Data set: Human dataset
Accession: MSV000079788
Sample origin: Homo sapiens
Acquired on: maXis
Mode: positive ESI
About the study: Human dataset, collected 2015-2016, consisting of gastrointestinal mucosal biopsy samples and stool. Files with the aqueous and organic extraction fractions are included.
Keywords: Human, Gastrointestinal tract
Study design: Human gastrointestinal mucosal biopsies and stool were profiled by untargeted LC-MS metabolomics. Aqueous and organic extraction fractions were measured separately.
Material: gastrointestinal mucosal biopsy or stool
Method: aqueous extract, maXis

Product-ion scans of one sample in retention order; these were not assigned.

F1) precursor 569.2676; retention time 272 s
# ProductMz|relative abundance
110.070|64.0
120.081|24.8
136.074|47.0
183.111|17.0
192.099|17.8
195.084|15.5
207.120|16.7
235.117|49.7
236.121|13.3
237.123|100.0
238.128|12.4
264.104|22.8
285.133|14.3
400.163|13.1
446.210|12.6
467.224|14.0
489.725|13.2
554.253|13.1

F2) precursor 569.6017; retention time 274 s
# ProductMz|relative abundance
110.071|100.0
120.080|43.7
136.075|26.4
166.059|17.9
183.109|14.8
192.101|23.2
193.094|17.2
197.100|15.3
201.130|14.3
207.123|17.1
225.099|17.1
229.113|22.9
235.118|20.1
237.124|79.8
265.117|29.7
283.141|19.3
441.202|14.2
497.221|21.5

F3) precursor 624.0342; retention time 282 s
# ProductMz|relative abundance
393.969|2.3
415.973|2.1
455.986|3.3
475.991|3.3
477.988|5.8
540.005|12.7
558.014|4.3
622.029|100.0
624.031|2.2

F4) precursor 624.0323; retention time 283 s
# ProductMz|relative abundance
393.971|4.0
455.987|2.8
475.994|2.8
477.988|4.7
540.005|11.7
558.015|4.6
622.029|100.0
624.031|2.6

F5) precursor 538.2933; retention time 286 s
# ProductMz|relative abundance
130.103|17.2
132.078|10.0
159.091|14.8
159.122|12.1
187.125|12.4
188.100|10.2
230.082|10.0
251.117|18.4
252.154|10.6
280.102|14.3
308.140|12.1
361.121|11.0
380.702|13.4
394.102|10.4
404.226|11.0
483.735|10.3
535.280|12.7
538.292|100.0

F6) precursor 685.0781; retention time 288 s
# ProductMz|relative abundance
110.069|29.4
120.079|22.2
129.099|13.0
157.134|40.0
185.128|14.6
185.158|16.4
212.102|15.9
241.103|12.4
258.124|15.9
301.151|11.9
356.214|11.7
405.103|12.7
423.849|11.6
527.747|12.5
602.032|15.8
617.284|12.2
622.030|100.0
644.017|16.2

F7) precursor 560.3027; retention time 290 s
# ProductMz|relative abundance
120.081|7.8
144.075|8.7
159.115|11.1
170.138|9.5
204.070|8.1
213.086|15.4
233.178|8.3
237.131|9.9
298.216|8.2
336.814|8.4
367.236|7.8
370.707|10.7
386.131|8.6
466.371|9.2
492.171|8.5
506.218|8.6
507.620|8.9
560.307|100.0

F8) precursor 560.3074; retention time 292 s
# ProductMz|relative abundance
193.063|10.9
199.080|10.9
201.121|21.6
202.128|10.7
221.085|11.0
227.103|16.6
244.165|13.8
263.104|11.7
293.137|11.4
325.105|11.4
373.798|10.6
387.062|11.7
415.941|10.9
423.714|10.4
446.213|10.7
484.221|12.5
494.709|11.7
560.306|100.0

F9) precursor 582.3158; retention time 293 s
# ProductMz|relative abundance
120.079|27.1
129.103|11.7
144.078|10.2
182.061|10.8
215.139|13.3
262.120|10.5
299.130|21.8
300.941|13.3
314.669|10.5
359.157|12.1
393.993|11.2
412.232|10.5
422.723|10.8
538.251|11.1
548.740|10.5
558.029|12.4
579.808|10.3
582.322|100.0

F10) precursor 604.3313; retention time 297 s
# ProductMz|relative abundance
135.043|8.6
173.130|15.9
182.139|8.4
208.110|8.6
211.136|9.4
221.103|9.3
265.171|8.8
286.157|8.6
314.136|8.2
348.689|10.8
427.685|8.9
429.264|8.3
452.935|8.7
496.049|12.0
584.245|12.4
599.745|8.6
599.945|8.6
604.337|100.0

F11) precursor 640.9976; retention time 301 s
# ProductMz|relative abundance
127.051|45.0
130.100|41.1
177.113|40.0
183.091|47.2
198.160|41.7
206.048|38.3
226.123|57.8
342.234|40.6
373.968|38.9
384.217|50.0
477.159|41.7
499.346|46.7
508.033|41.1
582.018|43.3
602.013|100.0
603.019|67.8
617.954|44.4
622.020|57.2

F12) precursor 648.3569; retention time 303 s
# ProductMz|relative abundance
129.101|28.6
148.084|16.5
177.105|25.3
232.076|16.3
315.096|14.8
418.209|15.0
452.292|15.0
459.281|17.8
474.031|14.3
491.275|16.5
561.128|18.9
565.379|16.3
592.292|14.3
602.022|18.1
631.279|15.2
641.813|15.4
645.004|20.3
648.363|100.0

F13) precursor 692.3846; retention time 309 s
# ProductMz|relative abundance
141.107|17.9
157.099|24.6
177.109|19.1
209.133|22.6
238.120|29.0
351.224|19.1
477.980|26.6
520.005|24.1
539.998|82.1
602.032|42.4
622.032|22.6
625.292|18.9
636.661|18.1
649.972|23.1
650.493|23.3
677.945|22.3
689.407|21.8
692.377|100.0

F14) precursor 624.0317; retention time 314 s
# ProductMz|relative abundance
393.970|2.5
455.985|2.9
475.993|2.7
477.988|4.5
540.005|11.6
558.016|4.1
622.029|100.0

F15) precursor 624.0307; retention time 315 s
# ProductMz|relative abundance
393.971|2.9
415.969|2.1
455.986|2.3
475.992|2.4
477.988|4.0
540.004|10.7
558.015|3.9
622.028|100.0

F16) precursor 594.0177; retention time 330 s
# ProductMz|relative abundance
120.078|6.9
124.083|11.4
129.882|8.8
133.084|17.7
166.091|13.1
177.114|8.2
187.143|14.6
254.181|6.9
308.934|7.4
343.165|100.0
344.166|31.3
385.263|7.2
452.918|7.1
467.235|8.0
468.240|12.2
582.308|6.9
591.316|20.9
592.313|13.1

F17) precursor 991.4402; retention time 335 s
# ProductMz|relative abundance
129.103|74.5
173.089|23.5
173.129|36.0
201.121|36.5
244.131|24.4
286.148|22.9
358.167|45.3
386.222|23.5
415.241|27.9
593.312|100.0
593.819|34.3
594.317|28.1
677.378|39.8
682.377|24.4
691.368|49.7
692.376|22.4
715.367|27.9
828.468|36.9

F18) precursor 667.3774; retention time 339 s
# ProductMz|relative abundance
111.072|8.0
120.082|17.0
124.080|23.6
129.100|38.2
136.073|12.5
147.079|8.6
177.111|9.8
236.109|7.7
417.262|8.0
481.304|10.2
489.262|9.0
531.274|8.1
540.014|12.2
585.981|8.8
614.328|7.9
622.030|100.0
623.028|15.4
629.332|11.3

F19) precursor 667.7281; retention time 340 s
# ProductMz|relative abundance
120.077|13.7
129.098|26.6
130.066|7.8
136.086|7.8
177.114|8.7
210.116|8.1
258.114|8.7
340.148|6.6
441.212|7.2
481.750|7.7
492.975|6.8
496.317|8.1
499.225|7.1
509.263|9.8
524.023|7.5
543.286|6.6
622.029|100.0
623.031|19.0

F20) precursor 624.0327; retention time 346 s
# ProductMz|relative abundance
393.970|3.2
413.975|2.2
415.973|2.1
475.992|2.9
477.988|4.7
540.005|12.8
541.005|2.1
558.015|3.8
622.028|100.0
624.033|2.6

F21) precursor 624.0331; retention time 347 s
# ProductMz|relative abundance
393.970|3.0
413.976|2.1
415.973|2.5
455.987|2.6
475.991|2.5
477.990|5.3
540.006|12.4
541.006|2.1
558.016|4.0
622.029|100.0
624.031|2.6

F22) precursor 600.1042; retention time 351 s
# ProductMz|relative abundance
111.071|30.2
133.087|100.0
144.074|29.7
166.086|27.8
168.107|19.4
177.110|64.5
183.069|17.5
185.079|19.9
188.108|25.2
221.138|28.5
236.107|17.0
262.120|26.6
522.285|17.3
532.095|23.0
536.982|16.8
551.299|18.7
582.816|17.7
598.357|19.2

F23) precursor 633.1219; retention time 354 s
# ProductMz|relative abundance
102.067|63.3
113.062|22.3
117.096|21.7
124.081|27.4
133.086|100.0
134.087|18.8
144.075|72.2
146.092|37.5
155.099|39.6
159.101|22.3
166.090|29.9
177.112|61.4
188.103|38.1
232.131|23.3
254.138|23.7
437.236|21.9
616.120|18.8
633.114|22.5

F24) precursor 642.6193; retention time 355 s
# ProductMz|relative abundance
102.068|55.3
110.073|26.0
122.069|21.4
124.077|87.1
129.102|22.1
133.086|89.4
137.065|34.8
144.077|41.0
146.092|55.5
177.111|100.0
188.098|21.7
199.096|23.3
232.129|30.2
239.135|28.3
437.231|19.6
570.312|24.7
602.017|51.9
603.020|21.4

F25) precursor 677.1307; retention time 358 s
# ProductMz|relative abundance
102.066|58.8
124.080|57.1
133.087|100.0
134.087|27.6
137.062|17.7
144.075|43.4
146.092|50.1
147.038|14.9
155.098|27.1
166.091|38.8
168.105|15.8
177.111|84.2
188.100|23.9
199.097|17.2
199.124|14.8
221.115|17.3
221.137|27.3
472.288|17.2

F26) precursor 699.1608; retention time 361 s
# ProductMz|relative abundance
102.067|32.5
111.072|13.3
124.079|33.1
133.086|100.0
134.090|14.2
144.076|20.9
146.094|19.3
155.098|21.6
166.088|29.5
168.107|16.9
177.112|54.8
178.117|17.4
188.102|15.7
201.119|12.5
221.140|19.9
243.118|12.6
265.160|12.3
613.341|19.6

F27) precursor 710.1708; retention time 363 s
# ProductMz|relative abundance
102.068|38.2
124.080|21.8
129.100|16.7
131.073|13.0
133.085|100.0
144.078|28.1
146.093|22.7
155.096|20.1
159.100|14.7
166.089|34.9
168.104|16.0
177.111|49.7
188.101|27.7
218.099|14.8
221.133|26.1
232.132|23.1
243.114|14.7
262.132|13.7

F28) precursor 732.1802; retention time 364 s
# ProductMz|relative abundance
102.067|50.6
110.074|14.3
124.080|39.4
131.068|16.5
133.086|100.0
144.075|60.8
146.094|46.9
155.099|31.1
166.089|37.7
168.108|25.1
175.092|14.3
177.112|58.3
188.102|27.3
210.112|19.3
221.137|44.2
232.126|15.9
287.142|14.9
579.291|14.1

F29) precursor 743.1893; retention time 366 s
# ProductMz|relative abundance
102.065|67.4
110.067|29.7
117.090|31.9
124.080|55.5
129.102|29.0
131.067|26.7
133.086|100.0
144.076|41.8
146.095|48.8
155.099|33.9
159.093|24.5
166.087|31.0
175.089|22.2
177.112|91.9
179.096|24.0
212.140|23.6
221.137|22.3
232.128|33.0

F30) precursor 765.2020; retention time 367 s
# ProductMz|relative abundance
102.066|38.6
124.080|54.2
129.103|17.1
131.065|16.3
133.085|100.0
144.076|55.7
146.092|30.7
152.060|15.5
155.098|22.1
159.101|16.3
166.090|21.2
177.110|96.9
188.101|22.5
199.122|17.9
210.111|17.3
219.115|13.2
221.136|19.3
232.127|13.7

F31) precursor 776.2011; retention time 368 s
# ProductMz|relative abundance
102.065|35.1
117.090|16.4
124.082|22.7
129.106|16.0
133.086|100.0
144.077|41.6
146.093|32.6
159.099|14.8
166.088|68.8
168.103|13.6
177.112|89.0
188.102|17.8
199.123|18.7
210.115|16.5
221.135|28.8
232.124|30.3
298.161|16.0
774.425|21.1

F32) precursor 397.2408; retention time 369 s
# ProductMz|relative abundance
115.960|61.2
116.969|58.2
117.964|51.5
126.126|47.8
131.002|62.7
131.053|47.0
152.068|50.7
170.957|48.5
194.931|53.7
199.023|50.7
229.913|50.7
241.873|49.2
247.928|81.3
272.852|50.0
295.194|58.9
316.985|47.8
333.943|84.3
393.964|100.0

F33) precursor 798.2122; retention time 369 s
# ProductMz|relative abundance
102.067|54.4
120.080|21.4
124.080|36.2
129.101|31.3
133.086|100.0
144.079|24.9
146.092|37.2
159.099|19.0
166.090|26.6
168.107|21.9
175.094|23.5
177.112|64.6
178.115|20.3
188.103|36.8
199.091|21.0
199.127|22.9
210.118|21.4
232.130|19.4

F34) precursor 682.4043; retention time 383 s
# ProductMz|relative abundance
102.066|49.1
117.088|14.5
124.079|49.4
133.085|100.0
137.063|15.0
144.076|24.5
146.093|25.7
155.096|23.8
166.088|44.0
168.105|23.0
177.111|92.2
188.101|20.0
190.121|13.8
199.123|14.8
221.138|29.7
232.128|18.4
233.067|16.5
622.025|20.9

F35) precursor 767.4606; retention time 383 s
# ProductMz|relative abundance
102.062|49.3
129.101|57.9
132.079|29.7
133.085|100.0
136.076|28.0
144.076|51.2
147.071|24.6
166.090|39.7
177.112|54.1
181.091|25.1
199.095|37.3
210.121|35.4
215.141|28.5
221.136|31.1
258.156|29.4
437.229|31.1
504.289|31.1
535.291|24.6

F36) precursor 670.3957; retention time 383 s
# ProductMz|relative abundance
102.067|44.7
113.058|13.0
124.081|38.4
133.086|100.0
144.076|40.5
146.092|38.8
155.098|20.8
166.090|26.5
168.107|19.0
177.111|57.8
188.102|21.8
210.114|13.4
221.136|19.0
232.129|20.2
240.114|11.5
277.094|17.1
481.266|14.5
569.313|11.8

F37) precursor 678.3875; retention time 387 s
# ProductMz|relative abundance
102.067|91.8
115.081|22.7
124.083|51.4
131.071|22.5
133.085|91.1
144.074|62.1
146.093|49.7
166.090|51.0
174.071|27.8
177.112|100.0
188.105|36.5
210.116|35.0
221.135|29.6
232.127|23.4
233.068|33.2
375.201|24.3
437.236|23.6
622.034|30.3

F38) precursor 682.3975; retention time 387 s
# ProductMz|relative abundance
102.066|75.9
124.079|42.2
131.063|21.7
133.086|100.0
144.075|52.1
146.069|20.5
146.094|55.7
155.099|23.2
168.104|21.9
177.111|47.0
183.058|21.2
188.100|21.7
196.081|18.8
210.117|20.5
221.133|36.1
375.195|21.9
622.029|65.3
623.028|20.1

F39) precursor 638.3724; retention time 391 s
# ProductMz|relative abundance
85.062|15.2
102.065|19.3
120.076|20.9
121.082|14.4
124.080|28.1
133.085|100.0
144.077|44.2
146.094|20.4
168.106|18.7
175.083|21.2
177.112|41.6
188.100|59.9
190.120|19.2
196.078|25.5
210.112|18.3
265.162|14.6
507.273|15.4
602.017|28.1

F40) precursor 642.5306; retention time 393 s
# ProductMz|relative abundance
102.067|51.9
124.079|89.8
133.086|60.2
139.052|52.3
144.074|73.9
145.019|37.1
155.097|73.9
166.089|78.0
167.081|48.9
177.109|100.0
188.104|42.8
210.115|39.8
235.793|53.0
270.793|35.6
287.145|40.5
602.020|58.0
605.598|40.9
611.618|36.4

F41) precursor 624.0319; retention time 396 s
# ProductMz|relative abundance
331.954|2.1
393.969|2.1
455.987|2.8
475.991|3.2
477.989|5.1
540.005|12.4
541.009|2.1
558.015|3.5
622.029|100.0
624.031|2.7

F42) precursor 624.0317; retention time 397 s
# ProductMz|relative abundance
351.957|2.0
393.969|4.2
413.976|2.2
455.987|3.0
475.990|2.5
477.990|5.1
540.005|13.7
541.008|2.6
558.016|4.5
622.029|100.0
624.030|2.3

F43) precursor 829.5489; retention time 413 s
# ProductMz|relative abundance
120.080|100.0
129.101|58.8
136.076|17.6
159.076|32.9
159.091|19.1
173.127|24.0
186.126|17.6
187.070|32.7
215.082|18.0
215.139|24.9
216.096|49.0
242.149|18.3
243.135|27.4
259.101|24.1
356.146|18.6
627.340|17.8
716.437|20.6
716.940|25.8

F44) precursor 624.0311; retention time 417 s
# ProductMz|relative abundance
393.970|2.3
413.978|2.5
455.987|2.8
475.993|3.3
477.989|5.9
540.005|12.4
541.010|2.1
558.016|3.8
622.029|100.0
624.030|2.8

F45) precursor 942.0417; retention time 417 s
# ProductMz|relative abundance
120.080|100.0
129.102|59.7
187.071|27.0
199.073|28.4
201.125|26.1
215.137|39.2
216.099|47.9
259.110|40.2
260.139|26.0
362.101|26.2
712.351|27.1
716.946|47.9
772.991|23.6
773.484|39.1
823.505|34.2
824.003|30.5
840.392|24.4
889.034|35.0

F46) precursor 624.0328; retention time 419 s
# ProductMz|relative abundance
393.971|3.3
413.977|2.1
455.985|2.3
475.993|2.2
477.988|5.9
540.004|12.3
558.015|6.1
622.029|100.0
624.033|2.5

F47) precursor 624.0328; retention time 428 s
# ProductMz|relative abundance
393.969|3.7
413.977|2.3
415.973|2.0
455.987|3.3
475.992|3.2
477.987|5.4
540.005|12.7
541.005|2.2
558.015|4.2
622.029|100.0
624.031|2.8

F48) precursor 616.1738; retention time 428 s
# ProductMz|relative abundance
104.045|10.2
181.109|10.7
210.121|11.4
284.848|10.6
302.811|10.1
311.886|13.5
324.908|12.7
331.111|9.9
331.220|10.2
449.798|11.2
463.218|10.4
494.603|13.7
497.768|10.1
517.891|11.5
543.351|12.2
557.156|26.8
609.184|12.8
616.175|100.0

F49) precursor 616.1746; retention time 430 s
# ProductMz|relative abundance
169.047|3.8
219.107|3.8
330.058|3.7
337.216|3.5
374.826|3.6
417.367|3.4
433.201|3.6
439.808|3.7
486.014|3.5
498.159|6.4
536.996|4.0
543.149|5.0
555.172|4.2
557.167|66.2
558.159|18.4
559.171|8.9
614.178|6.9
616.174|100.0

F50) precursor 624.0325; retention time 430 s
# ProductMz|relative abundance
393.969|3.2
415.972|2.1
455.988|2.1
475.992|3.5
477.989|5.6
540.005|12.7
558.015|4.4
622.028|100.0
624.030|2.5

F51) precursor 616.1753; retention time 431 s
# ProductMz|relative abundance
129.110|1.8
201.126|2.4
307.362|1.7
314.189|1.6
336.372|1.6
365.906|1.6
422.114|1.7
498.148|6.0
529.276|1.7
529.372|1.7
543.142|1.9
544.166|1.6
547.171|1.6
557.164|40.3
558.162|18.8
559.165|3.1
614.177|8.1
616.174|100.0

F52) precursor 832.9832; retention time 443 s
# ProductMz|relative abundance
102.057|35.0
120.079|100.0
129.101|99.4
136.075|31.8
155.082|23.4
159.091|81.0
183.149|23.2
186.117|24.0
213.088|30.9
216.093|33.2
234.119|30.9
300.146|29.7
372.199|23.2
645.338|26.2
716.960|32.0
802.443|26.2
811.471|24.2
823.493|26.2

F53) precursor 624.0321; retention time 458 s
# ProductMz|relative abundance
393.968|2.3
455.986|2.8
475.993|3.3
477.988|4.1
540.004|11.5
558.013|4.6
622.029|100.0
624.032|2.7

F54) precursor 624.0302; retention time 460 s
# ProductMz|relative abundance
393.970|3.7
413.977|2.4
455.986|3.0
475.991|2.7
477.988|5.9
540.005|14.4
541.008|2.1
558.015|5.4
622.029|100.0
624.031|2.9

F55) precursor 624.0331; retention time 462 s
# ProductMz|relative abundance
393.970|2.3
455.985|2.5
475.993|3.3
477.988|4.2
540.004|11.0
558.017|4.4
622.029|100.0
624.034|2.5

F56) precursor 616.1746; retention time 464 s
# ProductMz|relative abundance
107.051|6.5
118.938|7.0
154.941|6.4
297.158|9.4
347.148|6.6
385.212|7.0
440.840|10.7
467.064|6.6
477.959|6.4
478.002|6.8
498.147|7.0
540.007|8.3
556.160|8.0
557.159|30.6
558.163|9.7
564.972|7.1
614.191|12.5
616.177|100.0

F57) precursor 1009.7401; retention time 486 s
# ProductMz|relative abundance
120.081|31.8
129.103|74.1
136.075|100.0
157.132|27.3
183.149|59.6
201.067|29.6
204.132|35.1
217.064|37.4
244.094|49.3
284.195|32.4
313.184|37.0
314.117|32.9
315.132|55.4
326.173|29.2
407.168|29.6
631.339|28.5
794.403|31.8
907.481|34.5

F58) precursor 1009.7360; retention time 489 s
# ProductMz|relative abundance
120.080|65.5
129.101|100.0
136.074|95.8
157.132|35.8
171.112|46.8
183.149|43.6
185.131|48.0
217.066|35.8
226.079|43.6
242.147|34.8
244.093|34.3
249.125|39.5
274.083|38.5
284.194|43.1
317.219|44.2
511.302|36.1
631.345|49.6
794.412|34.3

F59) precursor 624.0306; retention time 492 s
# ProductMz|relative abundance
393.972|3.7
413.976|2.2
455.985|2.5
475.993|3.1
477.988|4.8
540.006|13.0
541.009|2.1
558.016|3.4
622.029|100.0
624.032|3.3

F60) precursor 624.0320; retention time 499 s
# ProductMz|relative abundance
393.969|2.9
455.985|2.3
475.993|2.7
477.988|4.7
540.005|12.7
541.007|2.4
558.015|4.3
622.029|100.0
624.031|2.8
